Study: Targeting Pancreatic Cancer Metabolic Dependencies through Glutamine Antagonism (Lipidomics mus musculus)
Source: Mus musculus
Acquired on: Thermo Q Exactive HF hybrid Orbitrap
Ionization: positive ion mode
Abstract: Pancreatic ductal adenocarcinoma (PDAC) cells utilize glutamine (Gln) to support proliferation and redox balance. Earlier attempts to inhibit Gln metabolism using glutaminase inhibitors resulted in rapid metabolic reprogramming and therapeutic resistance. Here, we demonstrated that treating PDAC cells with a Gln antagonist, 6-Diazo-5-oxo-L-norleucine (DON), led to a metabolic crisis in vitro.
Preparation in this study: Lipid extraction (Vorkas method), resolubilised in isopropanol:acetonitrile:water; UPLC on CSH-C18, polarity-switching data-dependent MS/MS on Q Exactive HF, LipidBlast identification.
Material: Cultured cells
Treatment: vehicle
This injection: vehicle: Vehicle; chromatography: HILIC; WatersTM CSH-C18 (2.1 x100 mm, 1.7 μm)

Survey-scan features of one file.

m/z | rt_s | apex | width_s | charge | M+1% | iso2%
397.3116 | 1151 | 1.5e4 | 8 | - | - | -
469.3511 | 1151 | 1.3e4 | 8 | - | - | -
918.8848 | 1152 | 2.1e4 | 20 | 1 | 67 | 25
412.0937 | 1152 | 1.3e4 | 11 | - | - | -
1202.8375 | 1153 | 5.7e4 | 17 | 2 | 169 | -
1206.8349 | 1153 | 1.9e4 | 16 | - | - | -
383.2049 | 1153 | 1.5e4 | 7 | - | - | -
406.2810 | 1155 | 3.9e4 | 13 | 1 | 24 | -
358.2598 | 1155 | 3.2e4 | 4 | - | - | -
359.2550 | 1155 | 3.1e4 | 7 | - | - | -
356.2439 | 1155 | 3.0e4 | 15 | 1 | 12 | -
360.2754 | 1155 | 3.0e4 | 5 | - | - | -
373.2707 | 1155 | 2.7e4 | 4 | - | - | -
361.2706 | 1155 | 2.6e4 | 11 | - | - | -
436.3435 | 1155 | 2.5e4 | 9 | 1 | 36 | -
371.2553 | 1155 | 2.4e4 | 7 | - | - | -
357.2757 | 1155 | 2.4e4 | 4 | - | - | -
357.2394 | 1155 | 2.3e4 | 4 | - | - | -
355.2600 | 1155 | 2.3e4 | 5 | - | - | -
375.2864 | 1155 | 2.1e4 | 11 | - | - | -
387.2865 | 1155 | 2.0e4 | 5 | - | - | -
353.2446 | 1155 | 1.9e4 | 7 | - | - | -
448.2920 | 1155 | 1.8e4 | 12 | - | - | -
352.2493 | 1155 | 1.8e4 | 9 | - | - | -
385.2708 | 1155 | 1.8e4 | 5 | - | - | -
356.2554 | 1155 | 1.8e4 | 4 | - | - | -
372.2756 | 1155 | 1.7e4 | 4 | - | - | -
374.2913 | 1155 | 1.6e4 | 4 | - | - | -
383.2551 | 1155 | 1.6e4 | 4 | - | - | -
358.2710 | 1155 | 1.5e4 | 4 | - | - | -
377.2657 | 1155 | 1.5e4 | 4 | - | - | -
368.2556 | 1155 | 1.4e4 | 5 | - | - | -
354.2401 | 1155 | 1.4e4 | 7 | - | - | -
388.2704 | 1155 | 1.4e4 | 4 | - | - | -
370.2711 | 1155 | 1.4e4 | 8 | - | - | -
370.2599 | 1155 | 1.4e4 | 12 | - | - | -
355.2238 | 1155 | 1.4e4 | 5 | - | - | -
371.2915 | 1155 | 1.4e4 | 5 | - | - | -
359.2913 | 1155 | 1.4e4 | 4 | - | - | -
362.2910 | 1155 | 1.3e4 | 4 | - | - | -
375.2500 | 1155 | 1.3e4 | 9 | - | - | -
384.2756 | 1155 | 1.3e4 | 7 | - | - | -
369.2759 | 1155 | 1.3e4 | 5 | - | - | -
593.9078 | 1156 | 2.2e4 | 9 | 1 | 29 | -
607.9240 | 1157 | 1.3e4 | 5 | - | - | -
492.8832 | 1159 | 1.9e4 | 8 | - | - | -
564.9289 | 1159 | 1.9e4 | 5 | - | - | -
382.2721 | 1159 | 1.6e4 | 9 | - | - | -
547.9023 | 1159 | 1.5e4 | 5 | - | - | -
480.8676 | 1159 | 1.5e4 | 11 | - | - | -
494.8835 | 1159 | 1.3e4 | 8 | - | - | -
522.8816 | 1160 | 3.1e4 | 7 | - | - | -
452.8355 | 1160 | 2.1e4 | 21 | - | - | -
466.8518 | 1160 | 2.0e4 | 8 | - | - | -
351.2863 | 1160 | 1.6e4 | 9 | - | - | -
378.9420 | 1160 | 1.4e4 | 24 | - | - | -
469.8626 | 1160 | 1.3e4 | 7 | - | - | -
533.8862 | 1161 | 1.9e5 | 7 | 1 | 23 | 18
550.9128 | 1161 | 1.0e5 | 5 | 1 | 22 | 12
432.8834 | 1161 | 8.2e4 | 13 | 1 | 12 | 18
519.8705 | 1161 | 5.8e4 | 7 | 1 | 16 | 23
554.9072 | 1161 | 5.7e4 | 7 | - | - | -
523.8650 | 1161 | 5.6e4 | 7 | 1 | 17 | -
536.8974 | 1161 | 4.8e4 | 5 | 1 | 16 | -
416.9117 | 1161 | 3.9e4 | 5 | - | - | -
430.9274 | 1161 | 3.3e4 | 5 | - | - | -
531.8912 | 1161 | 3.1e4 | 8 | - | - | -
540.8916 | 1161 | 3.1e4 | 7 | - | - | -
551.8970 | 1161 | 2.8e4 | 7 | 1 | 18 | -
541.8755 | 1161 | 2.3e4 | 11 | - | - | -
364.2703 | 1161 | 1.9e4 | 12 | - | - | -
473.9105 | 1161 | 1.8e4 | 8 | - | - | -
362.2546 | 1161 | 1.8e4 | 5 | - | - | -
402.8961 | 1161 | 1.7e4 | 5 | - | - | -
548.9179 | 1161 | 1.6e4 | 7 | - | - | -
352.2704 | 1161 | 1.6e4 | 5 | - | - | -
505.8542 | 1161 | 1.6e4 | 19 | - | - | -
354.9409 | 1161 | 1.6e4 | 8 | - | - | -
579.9283 | 1161 | 1.6e4 | 8 | - | - | -
374.2548 | 1161 | 1.6e4 | 11 | - | - | -
376.2703 | 1161 | 1.5e4 | 7 | - | - | -
360.2390 | 1161 | 1.5e4 | 7 | - | - | -
366.2859 | 1161 | 1.4e4 | 7 | - | - | -
431.8868 | 1161 | 1.4e4 | 7 | - | - | -
434.9222 | 1161 | 1.4e4 | 5 | - | - | -
438.8799 | 1161 | 1.4e4 | 5 | - | - | -
527.8600 | 1161 | 1.3e4 | 7 | - | - | -
418.8675 | 1163 | 4.8e4 | 16 | - | - | -
459.8948 | 1163 | 1.6e4 | 8 | - | - | -
391.0366 | 1163 | 1.6e4 | 17 | - | - | -
403.8809 | 1163 | 1.4e4 | 17 | - | - | -
427.0960 | 1165 | 1.8e4 | 16 | - | - | -
578.8138 | 1165 | 1.6e4 | 16 | - | - | -
377.0210 | 1167 | 2.3e4 | 16 | - | - | -
389.8646 | 1167 | 2.3e4 | 16 | - | - | -
404.8514 | 1167 | 2.0e4 | 17 | - | - | -
363.0052 | 1167 | 1.9e4 | 16 | - | - | -
592.8293 | 1167 | 1.6e4 | 17 | - | - | -
356.8971 | 1168 | 7.1e4 | 15 | - | - | -
446.8977 | 1168 | 5.9e4 | 20 | - | - | -
370.9128 | 1168 | 5.3e4 | 16 | - | - | -
405.0140 | 1168 | 1.6e4 | 20 | - | - | -
610.8022 | 1168 | 1.5e4 | 11 | - | - | -
358.8441 | 1169 | 1.5e5 | 11 | - | - | -
434.8763 | 1169 | 1.3e5 | 13 | 1 | 9 | 55
420.8608 | 1169 | 1.1e5 | 11 | - | - | -
434.8400 | 1169 | 9.8e4 | 11 | 1 | 13 | 47
462.8712 | 1169 | 9.5e4 | 12 | 1 | 11 | 34
492.9181 | 1169 | 9.3e4 | 9 | 1 | 19 | 43
580.7702 | 1169 | 8.1e4 | 11 | 1 | 24 | 47
566.7547 | 1169 | 8.0e4 | 11 | 1 | 18 | 39
504.7746 | 1169 | 5.3e4 | 11 | - | - | -
490.7589 | 1169 | 5.2e4 | 11 | - | - | -
377.8426 | 1169 | 5.2e4 | 13 | - | - | -
537.7518 | 1169 | 5.2e4 | 11 | - | - | -
594.7862 | 1169 | 4.8e4 | 12 | 1 | 31 | -
373.9988 | 1169 | 4.7e4 | 11 | - | - | -
363.7899 | 1169 | 4.5e4 | 11 | - | - | -
420.8243 | 1169 | 4.3e4 | 11 | - | - | -
523.7363 | 1169 | 3.8e4 | 9 | - | - | -
410.8408 | 1169 | 3.7e4 | 12 | - | - | -
563.8247 | 1169 | 3.5e4 | 11 | 1 | 27 | -
392.8295 | 1169 | 3.3e4 | 9 | - | - | -
549.8091 | 1169 | 3.3e4 | 11 | - | - | -
523.7728 | 1169 | 3.2e4 | 11 | 1 | 53 | 32
518.7903 | 1169 | 3.1e4 | 11 | 1 | 55 | -
450.8711 | 1169 | 2.9e4 | 13 | 1 | 31 | 34
506.9703 | 1169 | 2.7e4 | 11 | - | - | -
447.8950 | 1169 | 2.5e4 | 20 | - | - | -
460.8776 | 1169 | 2.5e4 | 12 | - | - | -
476.7432 | 1169 | 2.4e4 | 11 | - | - | -
652.7007 | 1169 | 2.4e4 | 9 | - | - | -
578.7752 | 1169 | 2.4e4 | 11 | - | - | -
492.9544 | 1169 | 2.3e4 | 11 | - | - | -
516.8433 | 1169 | 2.3e4 | 13 | - | - | -
433.8432 | 1169 | 2.2e4 | 13 | 1 | 34 | 60
595.8299 | 1169 | 2.1e4 | 9 | 1 | 47 | -
496.7493 | 1169 | 2.1e4 | 11 | - | - | -
564.7595 | 1169 | 1.9e4 | 11 | - | - | -
422.8245 | 1169 | 1.9e4 | 11 | - | - | -
466.8875 | 1169 | 1.9e4 | 13 | - | - | -
502.8272 | 1169 | 1.9e4 | 9 | - | - | -
535.7936 | 1169 | 1.9e4 | 11 | - | - | -
414.9753 | 1169 | 1.8e4 | 9 | - | - | -
666.7162 | 1169 | 1.8e4 | 11 | - | - | -
490.9229 | 1169 | 1.8e4 | 11 | - | - | -
577.8407 | 1169 | 1.7e4 | 13 | - | - | -
530.8590 | 1169 | 1.7e4 | 13 | - | - | -
534.9653 | 1169 | 1.7e4 | 11 | - | - | -
434.8245 | 1169 | 1.6e4 | 11 | - | - | -
624.7056 | 1169 | 1.6e4 | 8 | - | - | -
473.8246 | 1169 | 1.5e4 | 11 | - | - | -
536.8018 | 1169 | 1.5e4 | 12 | - | - | -
594.8070 | 1169 | 1.4e4 | 9 | - | - | -
668.7320 | 1169 | 1.4e4 | 8 | - | - | -
584.7672 | 1169 | 1.4e4 | 11 | - | - | -
666.7526 | 1169 | 1.3e4 | 8 | - | - | -
512.7653 | 1169 | 1.3e4 | 12 | - | - | -
377.8057 | 1171 | 1.4e5 | 11 | 1 | 6 | 24
409.8322 | 1171 | 1.3e5 | 11 | - | - | -
448.8557 | 1171 | 1.3e5 | 11 | 1 | 15 | 37
520.7855 | 1171 | 1.2e5 | 11 | 1 | 18 | 36
437.0559 | 1171 | 1.2e5 | 8 | 1 | 18 | 12
408.8455 | 1171 | 1.2e5 | 12 | - | - | -
551.8039 | 1171 | 1.1e5 | 11 | 1 | 13 | 29
565.8195 | 1171 | 1.0e5 | 12 | 1 | 20 | 33
395.8165 | 1171 | 1.0e5 | 11 | - | - | -
478.7384 | 1171 | 9.6e4 | 11 | 1 | 14 | 30
422.8614 | 1171 | 9.0e4 | 13 | - | - | -
506.9339 | 1171 | 8.9e4 | 11 | 1 | 19 | 38
451.0715 | 1171 | 8.7e4 | 8 | 1 | 19 | -
378.8499 | 1171 | 6.9e4 | 11 | - | - | -
537.7883 | 1171 | 6.8e4 | 11 | - | - | -
565.7832 | 1171 | 6.7e4 | 11 | - | - | -
436.8193 | 1171 | 6.5e4 | 12 | 1 | 24 | 22
579.8351 | 1171 | 6.4e4 | 12 | 1 | 19 | 33
551.7675 | 1171 | 6.3e4 | 11 | 1 | 15 | 44
464.9229 | 1171 | 5.9e4 | 8 | - | - | -
401.8661 | 1171 | 5.7e4 | 13 | - | - | -
478.9024 | 1171 | 5.6e4 | 11 | - | - | -
381.8008 | 1171 | 5.4e4 | 11 | - | - | -
391.8582 | 1171 | 5.1e4 | 13 | 1 | 31 | 22
389.8261 | 1171 | 5.1e4 | 11 | - | - | -
450.9069 | 1171 | 5.1e4 | 8 | - | - | -
552.7389 | 1171 | 4.7e4 | 9 | 1 | 33 | 29
460.9124 | 1171 | 4.5e4 | 16 | - | - | -
579.7989 | 1171 | 4.5e4 | 11 | 1 | 32 | 50
374.9703 | 1171 | 4.4e4 | 13 | - | - | -
364.9621 | 1171 | 4.4e4 | 13 | - | - | -
359.9831 | 1171 | 4.3e4 | 9 | - | - | -
432.8485 | 1171 | 4.1e4 | 13 | - | - | -
550.9965 | 1171 | 4.1e4 | 8 | - | - | -
534.8013 | 1171 | 4.1e4 | 12 | - | - | -
550.8324 | 1171 | 4.0e4 | 8 | - | - | -
406.8813 | 1171 | 3.8e4 | 12 | - | - | -
464.8868 | 1171 | 3.8e4 | 12 | - | - | -
422.8035 | 1171 | 3.7e4 | 11 | - | - | -
380.8503 | 1171 | 3.6e4 | 12 | - | - | -
564.8479 | 1171 | 3.6e4 | 8 | - | - | -
446.8630 | 1171 | 3.6e4 | 13 | - | - | -
536.9808 | 1171 | 3.4e4 | 8 | - | - | -
447.8586 | 1171 | 3.3e4 | 13 | - | - | -
417.8575 | 1171 | 3.3e4 | 12 | 1 | 44 | -
423.0403 | 1171 | 3.1e4 | 8 | - | - | -
478.9389 | 1171 | 3.1e4 | 9 | - | - | -
505.7729 | 1171 | 3.0e4 | 11 | - | - | -
491.7570 | 1171 | 3.0e4 | 11 | - | - | -
375.8105 | 1171 | 2.8e4 | 12 | - | - | -
480.9028 | 1171 | 2.8e4 | 11 | - | - | -
418.8329 | 1171 | 2.7e4 | 13 | - | - | -
567.7837 | 1171 | 2.6e4 | 11 | - | - | -
391.0503 | 1171 | 2.6e4 | 8 | - | - | -
411.8324 | 1171 | 2.5e4 | 12 | - | - | -
582.7859 | 1171 | 2.5e4 | 12 | - | - | -
350.9833 | 1171 | 2.4e4 | 12 | - | - | -
581.8139 | 1171 | 2.4e4 | 9 | - | - | -
465.0875 | 1171 | 2.4e4 | 8 | - | - | -
454.8301 | 1171 | 2.4e4 | 13 | - | - | -
464.7227 | 1171 | 2.4e4 | 11 | - | - | -
510.7654 | 1171 | 2.3e4 | 11 | - | - | -
350.8196 | 1171 | 2.3e4 | 12 | - | - | -
396.8252 | 1171 | 2.3e4 | 11 | - | - | -
388.9496 | 1171 | 2.3e4 | 13 | - | - | -
536.8167 | 1171 | 2.3e4 | 9 | - | - | -
608.8020 | 1171 | 2.3e4 | 13 | - | - | -
549.7725 | 1171 | 2.1e4 | 11 | - | - | -
397.8166 | 1171 | 2.1e4 | 12 | - | - | -
364.9986 | 1171 | 2.1e4 | 13 | - | - | -
440.8146 | 1171 | 2.1e4 | 12 | - | - | -
596.7654 | 1171 | 2.0e4 | 11 | - | - | -
452.8503 | 1171 | 2.0e4 | 12 | - | - | -
578.8635 | 1171 | 2.0e4 | 11 | - | - | -
539.7888 | 1171 | 2.0e4 | 12 | - | - | -
377.9699 | 1171 | 2.0e4 | 11 | - | - | -
594.8212 | 1171 | 1.9e4 | 12 | - | - | -
623.8609 | 1171 | 1.9e4 | 9 | - | - | -
436.8914 | 1171 | 1.9e4 | 8 | - | - | -
423.8117 | 1171 | 1.9e4 | 9 | - | - | -
421.0250 | 1171 | 1.8e4 | 12 | - | - | -
533.7809 | 1171 | 1.8e4 | 11 | - | - | -
436.8554 | 1171 | 1.8e4 | 13 | - | - | -
638.6847 | 1171 | 1.7e4 | 8 | - | - | -
563.7884 | 1171 | 1.7e4 | 11 | - | - | -
509.7208 | 1171 | 1.7e4 | 11 | - | - | -
504.9385 | 1171 | 1.7e4 | 12 | - | - | -
435.2132 | 1171 | 1.7e4 | 19 | - | - | -
522.9502 | 1171 | 1.7e4 | 9 | - | - | -
578.8272 | 1171 | 1.7e4 | 7 | - | - | -
350.9466 | 1171 | 1.7e4 | 12 | - | - | -
495.9062 | 1171 | 1.7e4 | 9 | - | - | -
582.7502 | 1171 | 1.7e4 | 11 | - | - | -
509.7574 | 1171 | 1.6e4 | 8 | - | - | -
375.8487 | 1171 | 1.6e4 | 16 | - | - | -
592.8432 | 1171 | 1.6e4 | 9 | - | - | -
598.7652 | 1171 | 1.6e4 | 9 | - | - | -
412.8405 | 1171 | 1.6e4 | 13 | - | - | -
623.6972 | 1171 | 1.5e4 | 8 | - | - | -
522.7654 | 1171 | 1.5e4 | 11 | - | - | -
592.7910 | 1171 | 1.5e4 | 11 | - | - | -
610.6896 | 1171 | 1.5e4 | 5 | - | - | -
376.8547 | 1171 | 1.5e4 | 11 | - | - | -
598.8026 | 1171 | 1.5e4 | 12 | - | - | -
491.9206 | 1171 | 1.5e4 | 11 | - | - | -
568.7343 | 1171 | 1.4e4 | 9 | - | - | -
654.7164 | 1171 | 1.4e4 | 11 | - | - | -
638.7208 | 1171 | 1.3e4 | 8 | - | - | -
509.9213 | 1171 | 1.3e4 | 12 | - | - | -
522.9647 | 1171 | 1.3e4 | 8 | - | - | -
494.8978 | 1171 | 1.3e4 | 11 | - | - | -
577.8040 | 1171 | 1.3e4 | 9 | - | - | -
477.7416 | 1171 | 1.3e4 | 11 | - | - | -
535.7568 | 1171 | 1.3e4 | 9 | - | - | -
423.8479 | 1172 | 8.4e4 | 12 | 1 | 30 | 23
450.8350 | 1172 | 7.8e4 | 12 | 1 | 15 | -
394.8298 | 1172 | 7.7e4 | 12 | - | - | -
351.1468 | 1172 | 6.9e4 | 8 | 1 | 12 | 18
392.9936 | 1172 | 5.9e4 | 15 | - | - | -
403.8419 | 1172 | 5.6e4 | 12 | - | - | -
406.0013 | 1172 | 5.1e4 | 9 | - | - | -
520.9495 | 1172 | 4.6e4 | 11 | - | - | -
391.9854 | 1172 | 4.1e4 | 11 | - | - | -
596.8018 | 1172 | 3.9e4 | 12 | - | - | -
378.9779 | 1172 | 3.4e4 | 13 | - | - | -
364.8350 | 1172 | 3.2e4 | 12 | - | - | -
610.8176 | 1172 | 2.9e4 | 13 | - | - | -
437.8639 | 1172 | 2.8e4 | 13 | - | - | -
565.0121 | 1172 | 2.5e4 | 7 | - | - | -
609.8463 | 1172 | 2.4e4 | 8 | - | - | -
624.8330 | 1172 | 2.2e4 | 12 | - | - | -
539.7521 | 1172 | 2.0e4 | 11 | - | - | -
359.8422 | 1172 | 2.0e4 | 13 | - | - | -
363.8269 | 1172 | 1.9e4 | 11 | - | - | -
380.8141 | 1172 | 1.9e4 | 11 | - | - | -
390.8244 | 1172 | 1.9e4 | 13 | - | - | -
490.9025 | 1172 | 1.9e4 | 11 | - | - | -
392.0218 | 1172 | 1.8e4 | 12 | - | - | -
593.8144 | 1172 | 1.8e4 | 11 | - | - | -
438.8349 | 1172 | 1.8e4 | 11 | - | - | -
404.8168 | 1172 | 1.8e4 | 12 | - | - | -
363.9543 | 1172 | 1.7e4 | 12 | - | - | -
379.0145 | 1172 | 1.6e4 | 15 | - | - | -
454.8508 | 1172 | 1.6e4 | 11 | - | - | -
495.7781 | 1172 | 1.5e4 | 11 | - | - | -
610.7809 | 1172 | 1.5e4 | 9 | - | - | -
440.8060 | 1172 | 1.4e4 | 12 | - | - | -
462.8563 | 1172 | 1.4e4 | 13 | - | - | -
450.0638 | 1172 | 1.4e4 | 5 | - | - | -
466.8663 | 1172 | 1.4e4 | 13 | - | - | -
697.6986 | 1172 | 1.4e4 | 8 | - | - | -
375.9992 | 1172 | 1.3e4 | 11 | - | - | -
378.0064 | 1172 | 1.3e4 | 11 | - | - | -
419.8529 | 1173 | 1.7e5 | 12 | - | - | -
388.9860 | 1173 | 7.6e4 | 15 | 1 | 19 | -
421.8532 | 1173 | 6.3e4 | 12 | - | - | -
464.8506 | 1173 | 5.9e4 | 13 | - | - | -
364.9257 | 1173 | 3.8e4 | 13 | - | - | -
420.8970 | 1173 | 3.7e4 | 12 | - | - | -
476.8868 | 1173 | 3.3e4 | 12 | - | - | -
406.9729 | 1173 | 3.2e4 | 15 | - | - | -
596.7867 | 1173 | 3.0e4 | 12 | - | - | -
404.8403 | 1173 | 2.5e4 | 12 | - | - | -
361.9385 | 1173 | 2.2e4 | 12 | - | - | -
468.8458 | 1173 | 2.0e4 | 12 | - | - | -
593.8508 | 1173 | 2.0e4 | 12 | - | - | -
461.8742 | 1173 | 1.7e4 | 17 | - | - | -
388.0146 | 1173 | 1.7e4 | 11 | - | - | -
375.9544 | 1173 | 1.7e4 | 11 | - | - | -
383.8897 | 1173 | 1.6e4 | 12 | - | - | -
406.0376 | 1173 | 1.5e4 | 9 | - | - | -
470.8130 | 1173 | 1.4e4 | 11 | - | - | -
579.7740 | 1173 | 1.4e4 | 13 | - | - | -
407.0093 | 1175 | 1.4e5 | 19 | 1 | 13 | -
450.8927 | 1175 | 1.1e5 | 17 | 1 | 7 | 27
478.2653 | 1175 | 1.1e5 | 8 | 1 | 20 | -
389.0225 | 1175 | 5.1e4 | 15 | - | - | -
375.0069 | 1175 | 4.2e4 | 17 | - | - | -
478.8665 | 1175 | 3.6e4 | 15 | - | - | -
449.8946 | 1175 | 3.3e4 | 16 | - | - | -
466.9030 | 1175 | 2.6e4 | 13 | - | - | -
438.8715 | 1175 | 1.7e4 | 16 | - | - | -
356.9752 | 1175 | 1.3e4 | 17 | - | - | -
433.8795 | 1175 | 1.3e4 | 16 | - | - | -
407.0457 | 1176 | 7.3e4 | 20 | 1 | 11 | -
393.0299 | 1176 | 3.7e4 | 19 | - | - | -
448.9282 | 1176 | 3.2e4 | 15 | - | - | -
461.9104 | 1176 | 2.3e4 | 19 | - | - | -
362.9828 | 1176 | 1.8e4 | 19 | - | - | -
391.2850 | 1177 | 3.5e4 | 8 | - | - | -
363.2132 | 1183 | 2.0e4 | 7 | - | - | -
408.2600 | 1183 | 1.8e4 | 8 | - | - | -
375.2132 | 1183 | 1.7e4 | 8 | - | - | -
366.2130 | 1183 | 1.7e4 | 8 | - | - | -
380.2287 | 1183 | 1.7e4 | 8 | - | - | -
365.2288 | 1183 | 1.7e4 | 8 | - | - | -
406.2444 | 1183 | 1.6e4 | 8 | - | - | -
396.2599 | 1183 | 1.5e4 | 9 | - | - | -
368.2286 | 1183 | 1.4e4 | 7 | - | - | -
418.2446 | 1183 | 1.4e4 | 8 | - | - | -
390.2130 | 1183 | 1.4e4 | 7 | - | - | -
378.2129 | 1183 | 1.4e4 | 5 | - | - | -
404.2288 | 1183 | 1.3e4 | 7 | - | - | -
382.2442 | 1183 | 1.3e4 | 8 | - | - | -
435.2712 | 1183 | 1.3e4 | 8 | - | - | -
364.1972 | 1183 | 1.3e4 | 7 | - | - | -
361.1976 | 1184 | 1.6e4 | 5 | - | - | -
373.1975 | 1184 | 1.6e4 | 5 | - | - | -
372.2024 | 1184 | 1.6e4 | 7 | - | - | -
356.2076 | 1188 | 1.8e4 | 12 | - | - | -
473.2869 | 1188 | 1.5e4 | 11 | - | - | -
412.2451 | 1188 | 1.5e4 | 8 | - | - | -
361.2700 | 1189 | 2.0e5 | 5 | - | - | -
359.2545 | 1189 | 2.0e5 | 5 | - | - | -
375.2858 | 1189 | 1.9e5 | 5 | - | - | -
387.2858 | 1189 | 1.8e5 | 5 | - | - | -
351.2858 | 1189 | 1.7e5 | 5 | - | - | -
357.2389 | 1189 | 1.7e5 | 5 | - | - | -
357.2752 | 1189 | 1.6e5 | 5 | - | - | -
385.2702 | 1189 | 1.5e5 | 5 | - | - | -
389.2651 | 1189 | 1.5e5 | 5 | - | - | -
371.2547 | 1189 | 1.5e5 | 5 | - | - | -
376.2698 | 1189 | 1.4e5 | 5 | - | - | -
363.2857 | 1189 | 1.4e5 | 5 | - | - | -
362.2542 | 1189 | 1.4e5 | 5 | - | - | -
356.2547 | 1189 | 1.4e5 | 5 | - | - | -
358.2593 | 1189 | 1.3e5 | 5 | - | - | -
358.2704 | 1189 | 1.3e5 | 5 | - | - | -
374.2543 | 1189 | 1.3e5 | 5 | - | - | -
378.2854 | 1189 | 1.3e5 | 5 | - | - | -
360.2748 | 1189 | 1.3e5 | 5 | - | - | -
355.2596 | 1189 | 1.3e5 | 5 | - | - | -
364.2698 | 1189 | 1.3e5 | 5 | - | - | -
401.2653 | 1189 | 1.2e5 | 5 | - | - | -
389.3013 | 1189 | 1.2e5 | 5 | - | - | -
359.2908 | 1189 | 1.2e5 | 5 | - | - | -
374.2653 | 1189 | 1.2e5 | 5 | - | - | -
375.2495 | 1189 | 1.2e5 | 5 | - | - | -
401.3014 | 1189 | 1.2e5 | 5 | - | - | -
360.2385 | 1189 | 1.2e5 | 5 | - | - | -
352.2698 | 1189 | 1.2e5 | 5 | - | - | -
361.2337 | 1189 | 1.1e5 | 5 | - | - | -
